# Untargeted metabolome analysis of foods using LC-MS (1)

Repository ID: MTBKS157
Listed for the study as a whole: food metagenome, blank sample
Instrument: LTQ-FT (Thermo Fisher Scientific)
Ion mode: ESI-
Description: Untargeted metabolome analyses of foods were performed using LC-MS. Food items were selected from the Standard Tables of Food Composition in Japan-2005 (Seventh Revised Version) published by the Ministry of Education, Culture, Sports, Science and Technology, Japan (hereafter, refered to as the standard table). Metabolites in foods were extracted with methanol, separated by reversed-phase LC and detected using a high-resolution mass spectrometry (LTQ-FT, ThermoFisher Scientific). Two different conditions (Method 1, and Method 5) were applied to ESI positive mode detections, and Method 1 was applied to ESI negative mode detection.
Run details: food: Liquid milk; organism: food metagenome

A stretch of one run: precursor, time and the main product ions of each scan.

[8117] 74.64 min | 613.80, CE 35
m/z:
598.144 577.930 577.220 575.258 569.810 568.166 567.266 561.289 553.042 548.362 533.454 523.533 517.049 510.538 499.321 423.488 407.206 389.836
rel. int.:
36.7 35.3 70.0 28.6 96.6 41.4 41.3 44.7 38.5 43.9 35.2 27.0 64.4 26.7 79.1 28.6 100.0 34.5

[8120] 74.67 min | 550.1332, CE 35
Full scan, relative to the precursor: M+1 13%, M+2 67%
m/z:
535.135 533.020 514.223 512.089 506.091 495.811 476.213 469.281 454.177 450.333 404.127 393.041 391.187 308.230 281.719 257.895 219.832 201.790
rel. int.:
9.7 6.5 88.7 6.8 4.4 3.2 6.8 18.9 100.0 1.8 3.0 4.4 2.0 4.1 6.3 3.1 83.8 12.7

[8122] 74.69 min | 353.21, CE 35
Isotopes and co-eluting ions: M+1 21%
m/z:
337.300 335.387 334.702 325.112 319.190 318.090 317.337 316.008 309.052 307.192 295.146 257.106 251.011 243.042 241.091 223.001 187.141 183.978
rel. int.:
22.6 100.0 5.9 2.1 3.8 3.4 6.6 2.2 4.1 1.8 4.4 6.0 1.8 1.5 1.8 1.9 2.6 1.7

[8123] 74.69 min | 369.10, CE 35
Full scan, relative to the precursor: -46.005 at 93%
m/z:
352.184 351.235 350.226 341.213 331.190 325.310 323.212 309.299 302.139 275.299 233.250 218.964 183.069
rel. int.:
2.7 16.8 10.7 1.5 1.7 3.6 100.0 4.4 2.0 2.0 1.1 1.6 1.5

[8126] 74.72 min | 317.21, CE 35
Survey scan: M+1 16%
m/z:
299.211
rel. int.:
100.0

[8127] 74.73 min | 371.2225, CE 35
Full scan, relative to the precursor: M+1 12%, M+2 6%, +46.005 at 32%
m/z:
355.373 353.220 342.374 339.103 337.323 336.132 335.221 327.137 325.223 313.154 311.118 301.203 299.360 245.109 241.082 227.094 225.240 185.235
rel. int.:
1.7 100.0 1.8 1.6 1.3 3.1 8.7 4.4 16.3 1.1 2.4 2.0 3.6 1.2 1.4 1.6 1.8 1.5

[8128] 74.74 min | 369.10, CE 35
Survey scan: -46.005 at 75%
m/z:
360.227 352.141 351.185 342.286 341.125 333.143 331.199 326.177 325.198 323.217 297.079 285.342 225.115 216.161 206.932 171.024 168.953 131.130
rel. int.:
1.6 1.6 29.1 1.4 1.6 5.1 1.8 1.2 14.7 100.0 1.3 2.6 2.0 2.2 2.4 1.4 1.1 1.6

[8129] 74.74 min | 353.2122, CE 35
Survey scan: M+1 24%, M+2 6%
m/z:
337.250 336.251 335.273 317.315 315.995 315.217 311.383 309.150 307.130 297.135 295.228 293.202 269.088 265.293 259.310 243.217 184.020 183.161
rel. int.:
41.2 2.9 100.0 5.9 3.6 5.2 2.5 13.7 4.5 2.3 3.4 3.0 2.2 4.2 8.3 3.1 2.8 2.5

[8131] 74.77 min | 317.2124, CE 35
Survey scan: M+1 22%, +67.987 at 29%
m/z:
301.187 299.245 271.125 255.254
rel. int.:
2.2 100.0 1.1 1.3

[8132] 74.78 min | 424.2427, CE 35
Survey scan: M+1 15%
m/z:
407.324 389.979 381.121 353.223 228.275 227.174 196.222
rel. int.:
1.6 1.9 1.5 2.2 41.6 100.0 3.2

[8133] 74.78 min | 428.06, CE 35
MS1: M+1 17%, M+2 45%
m/z:
410.415 409.002 392.166 390.272 383.922 370.346 367.254 356.423 355.374 348.293 321.197 273.124 228.065 227.218 153.030
rel. int.:
4.4 3.2 100.0 4.4 1.6 1.4 1.1 1.2 1.9 1.3 1.1 1.1 1.1 2.6 3.4

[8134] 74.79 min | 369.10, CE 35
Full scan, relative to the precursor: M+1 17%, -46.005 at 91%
m/z:
352.081 351.303 350.012 325.184 323.217 309.226 305.251 297.147 288.221 285.172 278.864 270.849 265.305 141.990
rel. int.:
1.8 17.1 4.0 1.8 100.0 1.2 1.1 1.5 1.2 1.0 1.3 1.9 1.6 1.2

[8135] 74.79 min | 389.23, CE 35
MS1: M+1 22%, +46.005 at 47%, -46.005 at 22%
m/z:
372.654 371.440 354.146 353.272 352.084 347.206 344.938 343.213 341.260 330.383 329.362 302.999 293.069 289.086 275.266 261.320 247.162 213.156
rel. int.:
14.1 100.0 22.1 25.2 15.2 15.6 20.5 12.5 11.7 16.7 14.5 28.1 18.5 21.1 56.2 28.3 14.1 17.4

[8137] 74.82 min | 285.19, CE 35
m/z:
269.326 268.253 267.237 257.252 249.229 241.220 239.227 223.153 213.224 169.139 155.006 92.962
rel. int.:
29.7 3.8 72.3 2.5 9.1 100.0 1.8 3.5 1.4 1.1 1.1 2.2

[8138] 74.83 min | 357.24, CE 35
m/z:
341.388 340.382 339.265 323.288 321.224 315.355 314.127 313.184 311.170 299.214 285.221 273.012 257.169 242.285 229.232 217.224 187.020 151.097
rel. int.:
17.9 3.9 100.0 10.4 2.3 2.5 1.7 7.3 2.7 2.4 4.2 2.1 1.3 1.3 1.5 1.5 1.8 1.7

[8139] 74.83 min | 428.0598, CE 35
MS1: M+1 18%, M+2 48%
m/z:
410.298 409.394 392.214 391.043 390.210 383.681 382.811 355.421 336.376 296.207 227.120 199.095
rel. int.:
3.0 4.7 100.0 2.3 2.2 1.6 1.2 1.0 1.2 1.3 1.8 1.8

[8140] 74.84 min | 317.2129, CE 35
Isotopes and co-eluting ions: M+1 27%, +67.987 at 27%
m/z:
301.245 299.237 270.993
rel. int.:
4.3 100.0 1.6

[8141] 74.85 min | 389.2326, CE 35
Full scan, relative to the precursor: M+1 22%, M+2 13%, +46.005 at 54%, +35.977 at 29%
m/z:
373.401 371.972 371.318 370.159 357.157 353.300 345.069 342.927 339.348 303.167 288.892 285.085 275.174 261.224 259.167 247.275 233.019 229.206
rel. int.:
10.6 24.5 100.0 7.1 6.0 19.6 9.4 27.3 11.8 17.7 7.9 5.8 20.8 20.5 17.7 11.9 26.2 7.6

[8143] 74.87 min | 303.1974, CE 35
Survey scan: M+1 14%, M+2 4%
m/z:
287.271 285.201
rel. int.:
3.3 100.0

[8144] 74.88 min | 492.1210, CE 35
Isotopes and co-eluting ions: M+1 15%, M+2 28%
m/z:
474.453 457.194 456.296 455.268 454.210 424.445
rel. int.:
2.0 2.1 100.0 28.6 42.2 1.1

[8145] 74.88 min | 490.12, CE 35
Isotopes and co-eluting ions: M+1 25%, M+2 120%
m/z:
472.389 455.350 454.273 452.203
rel. int.:
1.2 1.2 100.0 2.9

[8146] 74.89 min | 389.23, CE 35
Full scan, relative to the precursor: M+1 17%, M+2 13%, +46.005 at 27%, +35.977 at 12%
m/z:
373.690 372.262 371.383 355.146 354.410 353.777 352.962 345.159 343.159 311.382 289.169 287.070 284.750 275.207 261.289 247.150 176.807 148.851
rel. int.:
5.3 7.7 100.0 5.3 7.4 15.8 19.8 19.1 34.7 4.5 13.6 8.8 4.0 28.2 23.1 16.3 5.0 4.2

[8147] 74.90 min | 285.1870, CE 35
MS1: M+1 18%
m/z:
269.207 268.107 267.146 257.293 249.143 247.256 241.196 225.193 211.140 93.036
rel. int.:
40.2 4.7 64.7 5.0 7.0 1.2 100.0 7.9 1.0 2.6

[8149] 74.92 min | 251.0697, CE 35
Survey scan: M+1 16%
m/z:
233.054 224.153 223.086 222.183 221.075 215.780 214.922 209.157 208.091 207.077 206.072 204.815 194.177 192.799 182.843 161.059 149.191 104.914
rel. int.:
29.6 16.0 46.0 100.0 12.2 4.7 53.7 53.6 87.4 88.6 12.1 6.5 9.1 8.1 10.0 10.5 13.4 8.3

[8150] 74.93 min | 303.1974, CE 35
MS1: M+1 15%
m/z:
287.208 285.232
rel. int.:
2.2 100.0

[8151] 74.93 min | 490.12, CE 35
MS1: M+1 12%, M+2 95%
m/z:
471.702 455.189 454.220 452.120 444.028 427.183 394.096 331.326
rel. int.:
2.5 3.0 100.0 3.8 1.7 1.4 1.3 1.2

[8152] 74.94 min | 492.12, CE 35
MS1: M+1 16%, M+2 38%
m/z:
488.875 477.395 474.286 473.244 456.282 455.447 454.157 448.771 445.375 438.789 203.034
rel. int.:
1.3 1.3 1.3 1.6 100.0 24.1 53.0 1.7 2.7 1.1 1.2

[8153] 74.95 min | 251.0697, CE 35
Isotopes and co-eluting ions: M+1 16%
m/z:
249.299 235.952 224.012 223.047 216.963 215.950 214.932 209.069 207.926 206.880 195.864 194.964 182.907 167.019 165.889 161.912 153.050 117.015
rel. int.:
9.0 9.6 53.7 92.4 76.9 22.3 21.7 98.6 100.0 84.4 8.1 11.6 25.7 5.4 7.2 14.2 23.1 6.8

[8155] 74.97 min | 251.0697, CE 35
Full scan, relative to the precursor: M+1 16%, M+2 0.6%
m/z:
249.005 236.165 234.075 233.159 223.151 221.962 214.906 209.138 208.124 207.051 205.969 205.147 195.163 186.973 162.989 160.916 148.904 104.955
rel. int.:
13.7 28.4 13.9 23.5 100.0 69.1 80.0 11.3 63.0 64.1 42.3 17.0 20.3 9.8 13.0 19.0 11.4 12.7

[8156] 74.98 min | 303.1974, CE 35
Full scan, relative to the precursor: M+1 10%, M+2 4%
m/z:
287.216 285.198
rel. int.:
2.7 100.0

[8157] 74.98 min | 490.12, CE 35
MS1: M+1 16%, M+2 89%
m/z:
455.404 454.244 453.101 452.215 447.055
rel. int.:
1.5 100.0 3.0 2.3 1.4

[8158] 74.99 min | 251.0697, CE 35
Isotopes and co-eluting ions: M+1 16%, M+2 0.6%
m/z:
251.067 233.740 224.169 223.101 222.112 216.803 214.837 209.109 208.043 207.066 195.204 193.189 183.102 181.161 169.034 162.856 152.088 148.908
rel. int.:
100.0 9.2 7.7 27.9 6.2 15.7 14.1 12.0 31.5 30.2 15.1 7.8 8.5 3.8 5.8 6.7 4.3 3.4

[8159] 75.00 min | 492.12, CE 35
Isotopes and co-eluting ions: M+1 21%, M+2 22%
m/z:
474.421 473.380 457.256 456.232 455.356 454.245 445.929 445.263
rel. int.:
1.0 1.2 1.9 100.0 28.2 53.9 2.2 4.6

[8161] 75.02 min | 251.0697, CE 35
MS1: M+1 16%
m/z:
236.225 235.044 233.161 223.099 222.044 214.873 209.230 208.147 207.026 195.248 194.175 186.126 179.929 166.087 132.990
rel. int.:
7.6 6.0 14.9 89.5 46.5 77.8 63.1 80.1 100.0 14.3 5.6 10.3 6.0 5.7 9.8

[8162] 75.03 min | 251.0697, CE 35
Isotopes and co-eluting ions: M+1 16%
m/z:
237.086 235.955 234.012 233.011 232.019 224.069 222.261 216.894 214.980 209.050 208.115 206.794 205.989 188.244 181.040 166.085 150.117 116.990
rel. int.:
51.2 10.5 24.1 19.6 8.0 51.1 22.1 30.5 32.0 100.0 89.6 32.2 18.6 9.2 12.1 9.3 19.7 22.5

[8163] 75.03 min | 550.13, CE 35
m/z:
532.538 531.643 523.599 514.179 512.099 510.947 504.126 486.473 478.242 465.185 462.278 454.199 441.824 313.299 299.078 219.894 201.827 166.912
rel. int.:
2.9 5.0 2.8 56.4 5.6 2.9 5.0 4.0 4.3 2.9 3.8 100.0 4.0 4.1 2.8 67.7 12.2 4.5

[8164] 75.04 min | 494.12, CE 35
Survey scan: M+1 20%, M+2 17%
m/z:
486.250 476.926 476.163 475.502 459.297 458.335 457.429 456.296 455.420 450.169 449.116 447.911 413.288 404.703 364.965 362.108 270.943 219.802
rel. int.:
1.9 1.5 6.0 2.5 2.2 75.0 46.9 100.0 22.8 3.6 3.3 1.9 1.5 1.3 1.2 2.7 1.5 2.1

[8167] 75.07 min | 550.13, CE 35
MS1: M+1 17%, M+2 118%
m/z:
535.492 532.255 514.179 504.749 476.020 464.041 460.152 454.164 448.163 435.388 417.899 330.040 256.778 241.984 219.894 215.793 201.842 157.149
rel. int.:
2.3 5.1 49.5 7.7 4.6 3.1 5.6 100.0 2.6 3.9 2.2 2.4 2.4 7.0 36.7 3.3 13.6 6.1

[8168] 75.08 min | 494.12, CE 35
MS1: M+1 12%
m/z:
484.972 479.456 478.203 475.551 458.231 457.284 456.248 455.262 450.815 449.524 448.454 436.830 397.986 393.073 387.943 363.433 204.988
rel. int.:
5.0 1.9 2.8 6.7 62.8 38.3 100.0 15.4 3.0 3.3 3.2 4.0 2.4 1.4 1.0 1.3 1.2

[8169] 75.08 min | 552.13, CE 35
m/z:
534.656 533.978 531.436 516.237 515.493 514.122 506.611 505.742 498.327 467.823 456.369 455.449 454.195 430.314 388.150 338.178 221.915 203.848
rel. int.:
7.6 20.8 6.7 39.8 11.4 31.0 10.7 21.0 9.6 6.7 100.0 9.4 11.2 4.3 3.9 4.5 51.1 13.4

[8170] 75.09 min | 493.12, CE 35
m/z:
474.869 458.193 457.258 456.238 455.140 454.172 453.038 450.215 447.357 446.660 433.402 417.242 393.075 343.227 334.727 202.933
rel. int.:
6.5 8.9 72.3 100.0 29.4 46.6 2.7 1.8 2.2 1.4 2.9 1.6 1.3 1.1 1.3 1.7

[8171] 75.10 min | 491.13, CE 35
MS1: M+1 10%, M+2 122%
m/z:
472.869 470.793 456.418 455.208 454.176 452.481 445.289 324.872 161.109
rel. int.:
3.0 1.1 8.6 65.0 100.0 1.6 7.7 1.3 1.2

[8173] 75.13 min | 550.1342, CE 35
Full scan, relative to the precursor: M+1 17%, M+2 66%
m/z:
532.463 531.400 514.098 512.229 504.334 496.014 456.376 454.279 453.511 394.130 343.064 334.020 325.357 285.017 256.147 219.857 201.974 177.915
rel. int.:
13.7 13.3 47.8 15.2 10.0 7.3 4.0 100.0 8.7 4.4 5.0 7.4 3.8 3.8 4.2 81.0 13.0 6.7

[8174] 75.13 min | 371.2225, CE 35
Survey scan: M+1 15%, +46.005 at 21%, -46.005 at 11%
m/z:
355.393 353.919 353.236 336.363 335.327 329.238 327.285 325.047 312.208 305.162 300.198 283.206 277.235 273.283 269.255
rel. int.:
5.8 2.2 100.0 1.8 5.1 1.4 8.5 5.5 1.2 1.1 1.1 1.8 1.1 1.1 3.3

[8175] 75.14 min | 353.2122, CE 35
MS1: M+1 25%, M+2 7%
m/z:
337.259 336.169 335.333 322.966 319.306 317.382 316.096 314.883 311.216 309.206 307.111 283.281 269.134 259.273 257.205 243.248 213.128 195.028
rel. int.:
27.1 5.9 100.0 3.5 4.8 8.6 2.3 4.2 2.2 7.2 2.7 2.0 3.2 15.0 4.2 3.8 2.8 4.1

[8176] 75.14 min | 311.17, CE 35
m/z:
296.794 293.225 283.298 267.324 265.313 254.208 251.199 247.152 241.211 239.084 226.214 225.073 197.045 183.985 183.039 170.135 159.117 143.048
rel. int.:
2.4 70.5 4.3 21.4 4.7 7.8 2.8 9.2 3.6 3.3 2.9 3.9 12.5 13.4 100.0 8.9 2.8 2.9

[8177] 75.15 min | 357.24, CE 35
m/z:
341.336 339.984 339.285 325.272 323.267 322.171 321.238 313.259 303.130 299.298 297.325 285.345 283.200 273.216 271.196 257.130 229.159 171.024
rel. int.:
17.9 4.0 100.0 2.1 6.0 1.6 3.5 3.5 1.7 3.5 3.0 5.0 1.6 1.9 1.7 2.0 4.5 1.8

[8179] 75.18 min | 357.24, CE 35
m/z:
341.225 339.280 323.229 315.256 313.279 311.028 309.105 301.225 299.295 297.157 285.053 273.314 271.121 266.995 257.262 245.293 215.178 201.079
rel. int.:
9.9 100.0 8.3 2.3 4.4 4.0 1.1 2.2 2.9 1.9 2.9 1.1 2.4 1.1 4.7 1.2 1.4 1.2

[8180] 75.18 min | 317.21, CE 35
m/z:
301.077 299.262
rel. int.:
1.1 100.0

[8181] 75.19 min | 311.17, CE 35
m/z:
293.190 283.199 275.063 272.714 267.161 265.207 251.173 249.299 241.227 221.273 212.204 211.074 198.056 197.131 195.083 183.976 183.021 169.916
rel. int.:
65.9 2.6 4.7 1.6 13.7 3.1 2.8 11.6 2.2 1.7 1.6 5.8 9.7 1.8 3.0 16.7 100.0 11.1

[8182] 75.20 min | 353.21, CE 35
m/z:
337.269 335.313 325.263 319.244 317.171 316.066 311.244 309.288 307.324 294.997 291.154 279.264 272.846 259.188 255.281 241.130 201.187 168.983
rel. int.:
22.1 100.0 2.1 2.2 3.6 3.4 6.5 10.4 4.7 2.0 2.1 1.7 4.4 8.6 2.6 2.4 1.7 2.9

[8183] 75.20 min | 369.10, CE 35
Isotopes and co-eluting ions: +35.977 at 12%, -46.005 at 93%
m/z:
353.426 351.355 350.387 341.091 332.328 326.210 325.116 324.241 323.119 321.295 302.044 297.276 285.261 269.145 267.030 218.966 197.156 175.039
rel. int.:
1.1 10.7 8.1 3.5 2.4 2.4 6.6 1.2 100.0 2.4 1.8 1.4 1.6 1.5 1.4 1.2 1.6 1.3

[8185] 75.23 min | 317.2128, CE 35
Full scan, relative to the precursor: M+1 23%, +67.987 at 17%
m/z:
301.244 299.339 270.957
rel. int.:
3.5 100.0 1.2

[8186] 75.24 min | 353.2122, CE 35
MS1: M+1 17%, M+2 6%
m/z:
337.334 336.212 335.332 325.226 317.292 315.012 309.239 296.919 285.199 277.125 259.325 257.258 255.036 243.193 239.008 237.067 201.132 184.019
rel. int.:
22.8 2.2 100.0 2.8 4.1 3.9 11.1 2.9 2.4 3.0 14.0 4.4 3.9 4.4 2.8 1.9 2.0 3.0

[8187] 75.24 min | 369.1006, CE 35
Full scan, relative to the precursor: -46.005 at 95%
m/z:
353.386 351.386 333.224 325.233 323.078 307.209 294.880 281.108 275.065 269.269 219.006 178.908 119.118
rel. int.:
4.7 28.7 4.6 2.2 100.0 2.2 1.3 1.4 1.7 1.2 1.4 1.6 1.1

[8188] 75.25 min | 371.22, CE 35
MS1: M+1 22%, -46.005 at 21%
m/z:
354.924 353.356 344.171 337.349 329.362 327.165 325.185 322.800 311.130 281.260 257.021 200.861
rel. int.:
1.3 100.0 1.3 2.9 2.0 3.9 5.6 1.1 3.0 1.2 1.6 1.2

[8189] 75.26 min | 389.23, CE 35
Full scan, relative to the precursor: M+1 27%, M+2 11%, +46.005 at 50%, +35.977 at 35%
m/z:
371.910 371.269 356.996 353.020 346.257 343.094 329.326 297.112 292.758 289.210 285.221 275.284 261.153 247.114 233.187 173.004 171.052 143.059
rel. int.:
10.9 100.0 5.3 15.9 7.7 21.9 12.6 7.5 8.3 21.6 5.8 16.3 23.3 28.6 9.5 5.5 7.3 5.6

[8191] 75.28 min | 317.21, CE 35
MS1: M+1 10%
m/z:
301.310 299.234 281.041
rel. int.:
5.4 100.0 1.1

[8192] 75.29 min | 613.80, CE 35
m/z:
597.044 596.438 595.172 578.171 577.475 567.053 538.342 537.558 532.373 529.334 521.266 517.403 507.293 458.275 457.448 399.488 370.860 304.910
rel. int.:
22.3 29.4 100.0 24.3 87.8 57.1 45.2 35.2 24.5 31.4 39.2 51.9 43.0 43.0 94.9 49.5 23.4 33.2

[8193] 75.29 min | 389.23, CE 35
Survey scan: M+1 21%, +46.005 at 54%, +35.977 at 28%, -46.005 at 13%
m/z:
373.164 372.379 371.266 353.173 345.131 329.333 311.883 309.204 289.279 275.155 261.053 247.230 233.221 219.004 184.902 173.150 159.075 129.020
rel. int.:
7.3 8.2 100.0 22.8 7.8 7.7 6.8 7.2 20.0 30.9 10.8 25.2 8.9 10.2 7.1 8.8 7.5 8.7

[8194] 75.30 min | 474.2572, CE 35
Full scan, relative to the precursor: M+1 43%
m/z:
457.095 456.272 455.489 436.446 431.261 429.941 428.069 407.126 335.389 277.316 221.960 214.235 196.112
rel. int.:
1.7 5.2 3.4 3.4 1.3 2.9 2.2 1.0 1.4 100.0 2.0 3.0 1.9

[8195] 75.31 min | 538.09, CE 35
m/z:
535.673 519.353 502.065 499.852 466.123 457.363 450.222 442.202 435.431 422.057 343.299 312.979 302.024 298.960 260.861 259.814 245.829 179.888
rel. int.:
22.0 30.1 100.0 49.2 16.0 11.1 22.1 19.8 17.4 18.7 24.8 13.0 12.9 18.0 11.4 11.0 28.7 12.0

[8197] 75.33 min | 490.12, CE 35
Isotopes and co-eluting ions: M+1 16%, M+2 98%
m/z:
472.292 455.219 454.255 452.670 451.870 443.440 200.936
rel. int.:
1.5 2.0 100.0 2.1 1.9 1.2 1.0

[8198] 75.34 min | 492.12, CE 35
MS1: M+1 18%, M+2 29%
m/z:
474.244 473.504 456.219 455.284 454.218 446.329 445.435 361.430 360.375
rel. int.:
1.1 1.5 100.0 29.2 40.1 2.4 3.0 1.4 1.0

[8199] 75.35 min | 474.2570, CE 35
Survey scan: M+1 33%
m/z:
456.160 437.986 436.202 430.354 428.064 413.144 277.227 214.139
rel. int.:
4.2 3.4 2.9 1.1 2.3 1.5 100.0 2.2

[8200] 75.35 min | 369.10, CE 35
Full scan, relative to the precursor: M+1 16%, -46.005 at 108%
m/z:
351.789 350.951 341.315 333.043 325.131 323.185 313.205 311.865 305.218 291.301 273.031 255.895 178.908
rel. int.:
2.0 15.6 1.2 6.4 6.3 100.0 1.3 1.3 2.4 4.3 1.3 1.3 1.9

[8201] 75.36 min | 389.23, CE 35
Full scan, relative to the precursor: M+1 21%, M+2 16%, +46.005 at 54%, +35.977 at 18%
m/z:
374.134 373.398 372.382 371.395 353.236 345.096 342.926 303.327 301.220 289.273 275.164 261.297 247.241 233.184 162.837 157.159 145.089 128.991
rel. int.:
9.5 13.9 15.5 100.0 9.5 30.3 11.7 12.5 13.2 35.4 32.4 13.1 15.0 14.0 9.0 8.6 8.3 9.8

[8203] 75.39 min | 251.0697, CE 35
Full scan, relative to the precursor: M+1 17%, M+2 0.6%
m/z:
235.186 233.291 224.186 223.119 222.077 214.825 209.261 208.027 207.021 206.136 195.242 185.201 183.119 181.182 179.218 146.181 143.075 136.955
rel. int.:
8.6 45.5 9.6 86.7 58.7 50.5 36.5 52.0 100.0 25.7 12.1 10.1 11.2 16.9 28.4 17.8 10.4 11.6

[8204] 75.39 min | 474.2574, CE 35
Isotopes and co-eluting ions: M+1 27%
m/z:
455.738 438.265 436.125 277.247 214.053 196.123
rel. int.:
1.8 1.2 2.6 100.0 2.8 2.5

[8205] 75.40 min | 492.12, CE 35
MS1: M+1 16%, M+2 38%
m/z:
475.507 474.274 472.995 457.324 456.241 455.214 454.257 448.105 447.229 446.336 445.332 434.865 432.016 425.114
rel. int.:
1.2 1.5 1.8 2.0 100.0 24.3 42.3 2.2 2.1 1.3 2.3 1.2 1.8 2.0

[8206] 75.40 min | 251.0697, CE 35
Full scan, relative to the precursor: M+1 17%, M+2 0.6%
m/z:
249.110 233.863 224.087 223.221 214.924 209.133 207.891 207.184 196.121 195.128 182.899 167.867 149.129 139.143 137.003 127.019 125.059 84.950
rel. int.:
18.7 55.1 75.0 52.3 70.0 100.0 49.9 93.3 10.2 39.9 15.6 10.7 33.7 11.7 9.9 9.5 13.8 12.5

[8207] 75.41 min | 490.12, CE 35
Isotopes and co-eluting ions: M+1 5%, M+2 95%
m/z:
472.134 455.235 454.207 452.238 443.333
rel. int.:
1.2 1.9 100.0 2.8 2.2

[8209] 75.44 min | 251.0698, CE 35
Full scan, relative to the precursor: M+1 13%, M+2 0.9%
m/z:
233.184 224.285 223.148 222.198 220.975 214.898 209.111 208.097 207.138 195.222 191.195 183.024 179.030 174.975 174.193 160.872 149.157 104.896
rel. int.:
30.7 5.2 69.0 65.2 3.5 49.4 51.0 57.4 100.0 16.1 7.9 3.7 8.7 6.3 3.3 16.0 14.0 4.8

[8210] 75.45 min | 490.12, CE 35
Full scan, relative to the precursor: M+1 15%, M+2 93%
m/z:
455.316 454.213 452.231 443.507 320.189
rel. int.:
2.0 100.0 2.0 2.3 1.1
